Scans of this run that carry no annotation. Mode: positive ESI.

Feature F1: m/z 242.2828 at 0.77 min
242.284 [100],
139.081 [50],
192.019 [50],
219.965 [46],
239.005 [46],
127.053 [45],
116.965 [45],
141.085 [45],
153.093 [45],
154.012 [45],
96.050 [42],
209.043 [42],
132.949 [42],
99.042 [40],
201.081 [40],
117.085 [39],
197.051 [38],
187.104 [37],
195.992 [37],
213.029 [37],
214.024 [37],
105.032 [36],
223.146 [36],
177.973 [36],
223.048 [36],
231.901 [36],
183.096 [35],
155.972 [34],
175.031 [33],
237.002 [33],
184.136 [32],
191.106 [31],
189.130 [30],
163.003 [29],
181.044 [29],
188.985 [29]

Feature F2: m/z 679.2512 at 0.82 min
365.136 [100],
337.103 [38],
366.140 [26],
338.107 [12],
337.152 [4],
329.844 [3],
365.187 [3],
213.043 [3],
367.146 [3],
364.869 [3],
368.894 [3],
338.149 [3],
149.055 [3],
243.096 [3],
317.365 [3],
337.225 [3],
366.238 [2],
344.159 [2],
365.014 [2],
423.008 [2],
156.146 [2],
253.170 [2],
368.417 [2],
610.056 [2],
157.199 [2],
215.131 [2],
304.335 [2],
333.784 [2],
340.360 [2],
181.087 [2],
375.035 [2],
164.082 [2],
326.927 [2],
236.990 [2],
366.196 [2],
429.179 [2]

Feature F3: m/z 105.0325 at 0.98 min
105.033 [100],
87.044 [32]

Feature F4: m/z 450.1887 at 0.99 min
337.106 [100],
338.104 [33],
233.077 [15],
118.081 [10],
329.033 [9],
338.179 [8],
198.013 [8],
234.086 [8],
108.046 [8],
163.070 [8],
166.051 [7],
339.143 [7],
223.028 [7],
330.090 [7],
349.022 [7],
138.117 [7],
202.008 [7],
230.143 [7],
253.079 [7],
408.166 [7],
339.115 [7],
366.200 [7],
402.208 [7],
344.997 [6],
325.140 [6],
356.125 [6],
364.145 [6],
160.990 [6],
141.057 [6],
336.317 [6],
209.078 [5],
211.789 [5],
336.999 [5],
176.070 [5],
335.137 [5],
211.040 [5]

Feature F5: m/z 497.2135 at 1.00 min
337.104 [100],
338.109 [21],
339.108 [19],
365.137 [18],
185.078 [18],
366.134 [13],
186.084 [9],
85.025 [7],
261.113 [7],
337.159 [7],
211.115 [7],
497.212 [7],
201.085 [6],
366.679 [6],
128.969 [6],
262.114 [6],
290.094 [6],
99.057 [6],
342.248 [6],
183.099 [6],
185.044 [6],
383.097 [6],
226.048 [6],
226.096 [6],
299.108 [6],
317.114 [6],
193.090 [6],
305.065 [6],
185.101 [5],
196.951 [5],
267.113 [5],
494.220 [5],
157.062 [5],
289.042 [5],
356.020 [5],
420.959 [5]

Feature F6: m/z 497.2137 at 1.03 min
337.105 [100],
338.107 [35],
185.080 [25],
365.136 [22],
186.081 [9],
133.048 [9],
137.056 [9],
454.299 [9],
338.167 [9],
183.035 [8],
259.712 [8],
347.138 [8],
420.902 [8],
495.206 [8],
395.099 [7],
472.285 [7],
399.116 [7],
127.073 [7],
162.064 [7],
299.118 [7],
167.072 [7],
272.100 [7],
265.076 [6],
291.107 [6],
281.135 [6],
311.251 [6],
348.128 [6],
314.165 [6],
340.328 [6],
471.081 [6],
303.120 [6],
227.094 [6],
340.240 [6],
470.529 [6],
233.084 [6],
168.099 [5]

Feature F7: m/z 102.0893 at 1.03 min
102.091 [100],
79.014 [31],
97.031 [25]

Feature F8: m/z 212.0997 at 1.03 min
149.058 [100],
105.033 [29],
150.061 [20],
153.053 [10],
125.059 [9],
195.121 [8],
151.038 [8],
194.130 [6],
106.036 [6],
136.106 [6],
195.058 [6],
153.094 [6],
105.052 [5],
129.052 [5],
171.103 [5],
195.079 [5],
193.118 [4],
177.052 [4],
97.084 [4],
195.031 [4],
151.074 [4],
195.072 [4],
155.065 [4],
195.184 [4],
151.057 [3],
192.941 [3],
147.110 [3],
113.060 [3],
190.873 [3],
173.007 [2],
150.949 [2],
170.956 [2]

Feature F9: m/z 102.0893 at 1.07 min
102.089 [100],
88.021 [55],
92.009 [33],
79.016 [27],
97.027 [24]

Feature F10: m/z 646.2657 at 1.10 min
149.060 [100],
337.103 [56],
315.126 [46],
332.165 [14],
219.138 [12],
150.070 [10],
316.130 [10],
332.151 [10],
110.954 [10],
105.037 [10],
293.698 [9],
149.089 [9],
487.056 [9],
540.226 [8],
201.116 [8],
75.004 [8],
151.081 [8],
548.998 [8],
544.369 [7],
333.138 [7],
257.041 [7],
298.136 [7],
365.143 [7],
256.063 [7],
346.139 [7],
437.110 [7],
331.146 [6],
219.062 [6],
267.174 [6],
317.139 [6],
399.160 [6],
333.171 [6],
474.032 [6],
319.242 [5],
530.040 [5],
269.104 [5]

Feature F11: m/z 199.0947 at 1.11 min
199.095 [100],
166.058 [42],
155.070 [42],
181.087 [38],
183.121 [29],
95.050 [26],
126.095 [25],
121.096 [25],
99.080 [24],
101.027 [24],
180.046 [24],
117.060 [24],
162.918 [24],
190.983 [23],
139.075 [22],
152.053 [22],
172.107 [22],
176.983 [22],
183.102 [22],
157.967 [21],
181.122 [21],
177.976 [21],
180.104 [20],
179.952 [20],
114.092 [20],
127.072 [19],
141.052 [19],
146.963 [19],
150.025 [19],
174.977 [19],
105.028 [18],
121.068 [18],
109.063 [18],
139.036 [18],
163.067 [17],
149.825 [17]

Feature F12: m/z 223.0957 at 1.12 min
177.982 [100],
183.005 [92],
209.049 [88],
127.050 [84],
133.087 [82],
121.096 [79],
170.958 [71],
191.076 [71],
207.086 [71],
202.047 [70],
204.030 [69],
179.105 [67],
123.080 [64],
196.068 [64],
206.982 [64],
159.066 [63],
165.046 [59],
141.951 [58],
166.087 [55],
173.196 [53],
207.062 [52]

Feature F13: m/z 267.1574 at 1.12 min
267.159 [100],
205.156 [42],
115.115 [42],
127.077 [42],
198.943 [41],
167.113 [40],
174.061 [40],
83.049 [40],
167.141 [39],
265.130 [38],
191.104 [38],
139.149 [37],
135.103 [36],
160.992 [36],
251.084 [35],
153.052 [34],
225.003 [33],
136.081 [32],
183.094 [31],
149.937 [29],
156.072 [29],
121.035 [28],
155.045 [26],
192.091 [26],
223.135 [26],
188.068 [25],
133.094 [24],
189.127 [22],
208.130 [21],
138.098 [14],
197.163 [14],
185.117 [13],
139.074 [12]

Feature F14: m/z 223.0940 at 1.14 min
223.094 [100],
115.079 [61],
183.099 [59],
205.127 [59],
141.963 [57],
159.966 [57],
207.152 [57],
120.079 [56],
147.103 [56],
183.056 [52],
171.107 [51],
178.122 [50],
123.075 [47],
109.066 [46],
205.059 [46],
85.028 [43],
131.104 [43],
169.012 [43],
154.062 [42],
99.043 [40],
206.096 [38],
151.045 [37],
195.053 [31],
147.074 [28],
200.066 [28],
189.021 [23],
177.110 [20],
137.063 [17],
188.972 [5]

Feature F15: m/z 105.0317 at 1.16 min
105.032 [100],
90.019 [18]

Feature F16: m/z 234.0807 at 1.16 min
234.079 [100],
199.099 [84],
198.139 [71],
207.034 [68],
181.084 [62],
105.032 [61],
126.106 [60],
192.960 [59],
110.856 [55],
198.119 [54],
218.066 [54],
219.168 [53],
226.165 [52],
199.128 [49],
191.084 [47],
211.942 [46],
200.981 [45],
123.078 [44],
218.101 [43],
125.059 [42],
172.114 [39],
157.100 [37],
127.075 [34],
161.005 [27],
230.113 [13],
187.037 [11],
184.171 [8],
133.863 [6]

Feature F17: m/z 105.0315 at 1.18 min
105.031 [100],
95.050 [38]

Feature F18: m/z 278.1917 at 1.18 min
278.192 [100],
233.128 [64],
117.073 [52],
105.068 [46],
270.101 [42],
127.075 [39],
243.116 [39],
96.051 [38],
123.080 [37],
165.068 [37],
218.111 [37],
114.088 [35],
256.142 [34],
133.023 [34],
135.089 [34],
205.079 [33],
136.075 [32],
202.047 [32],
116.072 [31],
234.150 [31],
144.996 [31],
216.027 [31],
221.043 [29],
179.081 [27],
187.107 [27],
174.089 [26],
97.058 [25],
205.107 [25],
173.096 [24],
213.043 [24],
219.053 [24],
249.062 [24],
177.129 [24],
230.019 [24],
156.982 [23],
223.025 [23]

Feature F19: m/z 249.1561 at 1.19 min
136.073 [100],
231.091 [31],
222.052 [31],
114.091 [29],
118.083 [29],
184.101 [29],
160.990 [28],
125.093 [27],
215.125 [27],
105.066 [26],
169.009 [26],
157.099 [24],
224.982 [23],
217.065 [22],
154.089 [21],
193.046 [21],
197.116 [21],
179.063 [20],
230.067 [20],
209.078 [20],
177.002 [18],
213.188 [18],
230.107 [18],
231.121 [18],
230.143 [16],
216.059 [15],
106.053 [9],
171.060 [6]

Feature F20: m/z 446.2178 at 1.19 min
132.103 [100],
337.105 [71],
444.233 [60],
261.110 [49],
166.848 [38],
411.041 [38],
303.029 [37],
217.086 [37],
284.166 [35],
340.360 [34],
246.129 [34],
403.180 [34],
249.110 [33],
242.004 [31],
330.198 [31],
429.278 [31],
154.976 [29],
265.136 [29],
365.964 [29],
131.126 [28],
234.078 [28],
238.041 [28],
365.127 [28],
114.087 [27],
211.095 [26],
281.101 [26],
338.112 [26],
235.048 [25],
262.104 [25],
348.112 [24],
336.167 [24],
236.021 [23],
419.153 [23],
428.146 [23],
444.002 [23],
220.178 [22]

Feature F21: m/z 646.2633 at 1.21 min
337.106 [100],
149.059 [98],
315.120 [67],
332.147 [31],
149.084 [21],
150.063 [16],
235.036 [14],
399.044 [14],
315.074 [14],
389.057 [14],
446.233 [13],
441.125 [12],
325.114 [11],
314.277 [11],
449.161 [11],
484.169 [11],
320.133 [10],
411.037 [10],
261.110 [10],
365.133 [10],
460.155 [10],
151.064 [10],
316.120 [10],
325.064 [10],
549.025 [10],
318.226 [10],
331.044 [10],
333.693 [10],
487.995 [10],
104.877 [9],
551.132 [9],
584.979 [9],
317.266 [9],
467.179 [9],
433.179 [8],
445.239 [8]

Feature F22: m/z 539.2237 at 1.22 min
337.106 [100],
225.109 [29],
338.107 [28],
365.134 [20],
337.159 [19],
223.091 [17],
339.078 [14],
519.009 [13],
369.149 [13],
153.054 [12],
382.187 [12],
251.140 [12],
149.059 [12],
266.116 [12],
340.217 [12],
431.117 [11],
226.179 [11],
185.087 [10],
351.101 [10],
180.988 [10],
367.197 [10],
423.200 [10],
502.228 [10],
221.990 [10],
282.994 [9],
464.108 [8],
226.111 [8],
313.133 [8],
283.064 [8],
523.029 [8],
366.135 [7],
537.304 [7],
503.048 [7],
424.248 [6],
340.400 [6],
523.274 [6]

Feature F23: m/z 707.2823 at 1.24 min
365.134 [100],
366.138 [30],
391.197 [24],
205.096 [23],
366.995 [22],
365.002 [21],
408.105 [20],
507.123 [18],
383.113 [17],
445.092 [17],
466.128 [17],
384.943 [17],
389.269 [17],
301.085 [16],
241.164 [15],
395.206 [15],
506.917 [15],
263.296 [15],
502.228 [15],
430.927 [15],
365.188 [14],
337.104 [14],
257.072 [13],
511.101 [13],
408.069 [13],
457.086 [13],
467.188 [12],
393.134 [12],
335.042 [11],
662.232 [11],
365.800 [8],
389.187 [5],
663.818 [2]

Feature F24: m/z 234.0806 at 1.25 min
217.101 [100],
157.049 [79],
157.067 [78],
114.089 [77],
125.064 [76],
81.067 [68],
105.034 [63],
190.132 [59],
215.140 [59],
234.081 [59],
125.093 [57],
191.136 [57],
96.078 [56],
189.105 [55],
208.102 [54],
149.087 [52],
179.047 [52],
183.142 [49],
111.044 [46],
111.080 [45],
163.990 [43],
195.012 [43],
197.010 [41],
198.044 [39],
199.133 [37],
207.039 [34],
170.104 [22],
199.097 [17],
207.927 [16]

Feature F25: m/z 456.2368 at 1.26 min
114.091 [100],
163.074 [75],
341.186 [30],
139.039 [29],
216.077 [27],
408.330 [27],
181.127 [26],
254.076 [26],
164.080 [25],
115.085 [23],
395.139 [22],
331.218 [22],
342.094 [22],
239.125 [20],
319.050 [20],
337.104 [20],
311.107 [20],
161.002 [19],
159.066 [18],
311.065 [18],
314.074 [18],
145.080 [17],
417.081 [17],
105.030 [17],
307.078 [16],
405.019 [16],
401.096 [15],
430.247 [15],
179.001 [15],
218.139 [15],
227.122 [15],
343.153 [14],
255.110 [13],
399.080 [13],
418.983 [12],
144.133 [12]

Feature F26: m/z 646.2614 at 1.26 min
149.059 [100],
315.121 [89],
337.102 [87],
316.125 [33],
332.149 [24],
171.107 [19],
222.230 [18],
150.057 [17],
247.078 [16],
200.896 [16],
405.099 [16],
486.109 [15],
167.077 [15],
373.094 [15],
169.004 [14],
166.087 [14],
334.144 [14],
335.147 [14],
353.186 [14],
382.949 [13],
151.071 [13],
333.148 [13],
283.031 [12],
393.102 [12],
644.368 [12],
459.116 [11],
265.011 [11],
317.124 [11],
315.735 [11],
337.963 [11],
227.164 [10],
403.117 [10],
305.127 [10],
435.076 [10],
434.169 [9],
443.140 [9]

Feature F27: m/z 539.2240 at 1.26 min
337.106 [100],
225.107 [46],
338.104 [20],
173.177 [14],
253.120 [14],
365.002 [13],
419.105 [13],
233.084 [11],
285.827 [11],
267.070 [11],
227.116 [10],
316.141 [10],
160.985 [10],
229.101 [10],
144.112 [9],
205.099 [9],
318.163 [9],
336.791 [9],
225.069 [9],
136.066 [9],
223.096 [9],
329.065 [9],
365.135 [9],
539.223 [9],
460.962 [8],
168.976 [8],
226.150 [8],
280.259 [8],
337.163 [8],
369.062 [8],
227.029 [8],
498.143 [8],
227.095 [7],
333.152 [7],
507.369 [7],
301.123 [7]

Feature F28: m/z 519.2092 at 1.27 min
337.106 [100],
205.100 [54],
188.070 [47],
306.131 [32],
365.132 [31],
488.162 [27],
361.162 [24],
178.999 [24],
183.094 [24],
146.056 [22],
204.087 [22],
377.009 [22],
163.074 [21],
174.084 [21],
239.094 [21],
291.114 [20],
387.033 [20],
451.076 [20],
187.088 [19],
295.106 [19],
431.125 [19],
199.069 [19],
206.102 [19],
209.049 [19],
313.004 [19],
175.150 [18],
342.083 [18],
345.126 [17],
363.197 [17],
447.074 [17],
242.039 [17],
124.081 [17],
439.132 [17],
293.204 [16],
391.288 [16],
294.990 [16]

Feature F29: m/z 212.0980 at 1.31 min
149.058 [100],
105.032 [92],
150.064 [18],
195.063 [16],
151.036 [15],
209.063 [10],
177.020 [9],
76.933 [9],
122.061 [9],
155.100 [9],
202.081 [9],
110.034 [8],
167.072 [8],
163.046 [8],
194.116 [7],
95.081 [7],
193.081 [7],
151.061 [7],
186.099 [7],
201.051 [7],
100.991 [7],
133.098 [7],
170.115 [6],
183.147 [6],
193.120 [6],
135.041 [6],
195.106 [6],
165.055 [5],
177.052 [5],
194.942 [5],
146.183 [4],
106.032 [2],
106.096 [2]

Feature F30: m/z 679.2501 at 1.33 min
365.136 [100],
337.106 [69],
366.139 [30],
338.110 [15],
367.145 [9],
366.194 [5],
665.242 [4],
338.050 [4],
183.083 [4],
273.074 [4],
455.171 [4],
584.225 [3],
205.104 [3],
489.124 [3],
337.243 [3],
227.047 [3],
365.232 [3],
402.989 [3],
202.901 [3],
460.172 [3],
270.852 [3],
303.036 [3],
338.138 [3],
336.116 [3],
288.191 [3],
401.215 [3],
243.088 [3],
362.159 [3],
149.067 [3],
320.973 [3],
364.144 [3],
526.234 [3],
286.062 [2],
340.261 [2],
362.364 [2],
483.146 [2]

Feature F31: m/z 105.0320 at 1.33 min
105.035 [100],
92.016 [27],
75.722 [21]

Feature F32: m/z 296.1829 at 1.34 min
183.100 [100],
114.088 [20],
228.079 [16],
123.082 [15],
181.052 [15],
223.096 [14],
226.167 [14],
119.075 [14],
257.251 [13],
117.062 [13],
217.068 [12],
189.122 [12],
155.107 [11],
116.070 [11],
235.057 [11],
279.221 [11],
169.162 [11],
239.100 [11],
278.223 [11],
279.168 [11],
88.110 [10],
222.070 [10],
255.062 [10],
250.209 [10],
156.109 [10],
177.113 [10],
184.097 [10],
213.150 [10],
165.086 [9],
234.031 [9],
243.048 [9],
277.215 [9],
135.110 [9],
163.032 [9],
211.092 [9],
163.080 [9]

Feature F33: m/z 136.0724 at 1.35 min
136.072 [100],
91.048 [23],
76.074 [21],
117.096 [20],
89.060 [16],
76.089 [11],
94.053 [9]

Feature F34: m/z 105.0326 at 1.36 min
105.033 [100],
81.031 [34],
97.029 [28]

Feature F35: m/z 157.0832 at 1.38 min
157.085 [100],
138.061 [35],
141.096 [33],
111.079 [31],
139.073 [28],
125.019 [20],
97.063 [20],
140.079 [18],
138.985 [18],
121.099 [16],
137.037 [16],
148.985 [16],
106.988 [15],
107.097 [15],
108.075 [15],
113.060 [14],
139.964 [13],
97.987 [13],
96.053 [7],
141.135 [2]

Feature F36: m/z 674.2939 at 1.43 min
163.077 [100],
343.157 [80],
315.126 [45],
149.056 [42],
164.079 [35],
337.109 [32],
191.216 [32],
360.195 [31],
105.031 [29],
321.102 [28],
175.034 [27],
211.095 [27],
169.084 [26],
316.131 [24],
351.109 [24],
355.281 [23],
104.068 [23],
303.120 [22],
513.160 [22],
465.047 [22],
297.131 [22],
301.019 [22],
315.050 [22],
363.186 [22],
273.101 [21],
338.109 [21],
292.116 [21],
583.260 [20],
624.119 [20],
365.145 [19],
333.095 [18],
333.915 [18],
333.160 [17],
481.043 [17],
502.153 [17],
509.126 [17]

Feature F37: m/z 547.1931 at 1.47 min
337.104 [100],
338.106 [15],
233.076 [14],
339.110 [8],
365.140 [4],
337.192 [4],
219.023 [4],
188.079 [4],
244.084 [4],
520.972 [4],
200.032 [4],
291.043 [4],
96.056 [4],
209.092 [4],
517.177 [4],
444.137 [4],
206.099 [4],
407.065 [4],
211.774 [3],
233.123 [3],
332.145 [3],
371.138 [3],
207.096 [3],
197.074 [3],
390.089 [3],
448.024 [3],
333.025 [3],
347.027 [3],
291.229 [3],
407.098 [3],
263.109 [2],
273.087 [2],
340.122 [2],
203.077 [2],
264.080 [2],
447.175 [2]

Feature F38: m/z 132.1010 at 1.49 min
132.101 [100],
86.095 [40],
113.077 [12],
106.145 [12],
95.928 [11],
113.057 [11],
113.962 [11],
87.100 [10],
95.048 [9],
111.036 [9]

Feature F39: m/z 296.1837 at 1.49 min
183.099 [100],
114.088 [28],
257.246 [27],
184.105 [26],
120.081 [17],
167.110 [16],
235.055 [14],
105.032 [13],
277.212 [13],
280.106 [12],
175.071 [12],
293.037 [12],
195.092 [11],
236.098 [11],
227.095 [11],
150.966 [11],
167.038 [10],
221.114 [10],
279.225 [9],
178.999 [9],
258.995 [7],
181.082 [7],
193.046 [7],
141.088 [6],
219.754 [1]

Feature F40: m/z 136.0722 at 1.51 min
136.073 [100],
133.043 [19],
121.064 [16],
89.056 [15],
124.021 [14],
109.063 [13],
110.971 [13],
83.084 [12]

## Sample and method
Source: Homo sapiens
Acquired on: maXis
Preparation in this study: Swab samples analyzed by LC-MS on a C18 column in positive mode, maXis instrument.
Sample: material: skin swab, ear; method: C18 column, positive mode, maXis
Data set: Surferbiome London
